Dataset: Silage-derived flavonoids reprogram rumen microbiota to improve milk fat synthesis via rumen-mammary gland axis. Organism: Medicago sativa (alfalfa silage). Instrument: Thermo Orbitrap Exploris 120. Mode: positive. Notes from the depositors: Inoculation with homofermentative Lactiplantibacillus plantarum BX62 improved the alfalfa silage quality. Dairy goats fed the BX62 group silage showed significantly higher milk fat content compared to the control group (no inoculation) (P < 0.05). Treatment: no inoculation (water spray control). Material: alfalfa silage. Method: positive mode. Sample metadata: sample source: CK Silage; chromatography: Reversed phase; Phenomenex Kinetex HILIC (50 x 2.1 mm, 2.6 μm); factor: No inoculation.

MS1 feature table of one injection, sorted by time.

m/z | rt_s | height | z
222.0199 | 23 | 6.1e6 | -
241.9651 | 23 | 5.3e6 | -
204.0091 | 23 | 4.4e6 | -
399.0089 | 23 | 3.0e6 | -
279.0478 | 23 | 2.4e6 | -
231.9885 | 23 | 2.1e6 | -
214.0588 | 23 | 1.4e6 | -
212.0685 | 23 | 5.4e6 | -
303.1108 | 23 | 3.6e6 | -
217.0680 | 23 | 3.4e6 | -
251.0192 | 23 | 3.1e6 | -
395.0949 | 23 | 3.0e6 | -
161.0209 | 23 | 2.8e6 | -
366.1245 | 23 | 2.3e6 | -
319.1058 | 24 | 8.3e6 | -
183.0553 | 24 | 7.5e6 | -
471.1561 | 24 | 6.5e6 | 1
168.0420 | 24 | 5.4e6 | -
295.0873 | 24 | 4.4e6 | -
392.1405 | 24 | 3.9e6 | -
269.1348 | 24 | 3.8e6 | -
175.0370 | 24 | 3.8e6 | -
87.5340 | 24 | 3.7e6 | -
341.1556 | 24 | 3.3e6 | -
193.9978 | 24 | 3.2e6 | -
246.0994 | 24 | 3.2e6 | -
226.5841 | 24 | 3.1e6 | -
365.0848 | 24 | 3.0e6 | -
138.5499 | 24 | 2.5e6 | -
155.0551 | 24 | 2.5e6 | -
409.1221 | 24 | 2.4e6 | -
159.0630 | 24 | 2.1e6 | -
337.0983 | 24 | 1.8e6 | -
274.1051 | 24 | 1.6e6 | -
184.0454 | 24 | 1.1e7 | -
143.0552 | 24 | 7.9e6 | -
161.0658 | 24 | 7.5e6 | -
203.1125 | 24 | 7.5e6 | -
205.0557 | 24 | 6.1e6 | -
343.1713 | 24 | 6.0e6 | -
78.5288 | 24 | 5.8e6 | -
172.0454 | 24 | 5.6e6 | -
218.0872 | 24 | 5.3e6 | -
394.1559 | 24 | 5.1e6 | -
186.0610 | 24 | 5.1e6 | -
244.1030 | 24 | 5.0e6 | -
256.1027 | 24 | 4.8e6 | -
216.0717 | 24 | 4.4e6 | -
115.0239 | 24 | 4.2e6 | -
240.1082 | 24 | 3.9e6 | -
315.1403 | 24 | 3.7e6 | -
387.1442 | 24 | 3.4e6 | -
285.1121 | 24 | 3.0e6 | -
271.0966 | 24 | 3.0e6 | -
369.1242 | 24 | 3.0e6 | -
422.1512 | 24 | 2.2e6 | -
384.1978 | 24 | 2.2e6 | -
186.0794 | 24 | 2.2e6 | -
317.1554 | 24 | 2.2e6 | -
290.1085 | 24 | 2.1e6 | -
313.1524 | 24 | 2.0e6 | -
107.0309 | 24 | 2.0e6 | -
146.5386 | 24 | 2.0e6 | -
180.1003 | 24 | 1.9e6 | -
411.1371 | 24 | 1.7e6 | -
235.0663 | 24 | 1.7e6 | -
320.1191 | 24 | 1.6e6 | -
98.0255 | 24 | 1.5e6 | -
204.0774 | 24 | 1.4e6 | -
348.1506 | 24 | 1.4e6 | -
151.0567 | 24 | 1.4e6 | -
216.0541 | 24 | 7.9e6 | -
81.0334 | 24 | 6.2e6 | -
109.0283 | 24 | 5.8e6 | -
233.0502 | 24 | 5.2e6 | -
191.0226 | 24 | 4.8e6 | -
145.0990 | 24 | 4.7e6 | -
214.0388 | 24 | 4.4e6 | -
86.5176 | 24 | 3.9e6 | -
307.0881 | 24 | 3.6e6 | -
232.1028 | 24 | 3.2e6 | -
289.1874 | 24 | 3.0e6 | -
156.0503 | 24 | 3.0e6 | -
219.0716 | 24 | 2.9e6 | -
389.1594 | 24 | 2.9e6 | -
353.1835 | 24 | 2.8e6 | -
230.0871 | 24 | 2.8e6 | -
386.2139 | 24 | 2.8e6 | -
400.0682 | 24 | 2.4e6 | -
345.1504 | 24 | 2.3e6 | -
228.0719 | 24 | 2.2e6 | -
274.1135 | 24 | 2.1e6 | -
273.1119 | 24 | 2.1e6 | -
361.1282 | 24 | 2.0e6 | -
438.1284 | 24 | 2.0e6 | -
360.2238 | 24 | 1.9e6 | -
346.2446 | 24 | 1.8e6 | -
374.2137 | 24 | 1.6e6 | -
363.1444 | 24 | 1.6e6 | -
248.0803 | 24 | 1.6e6 | -
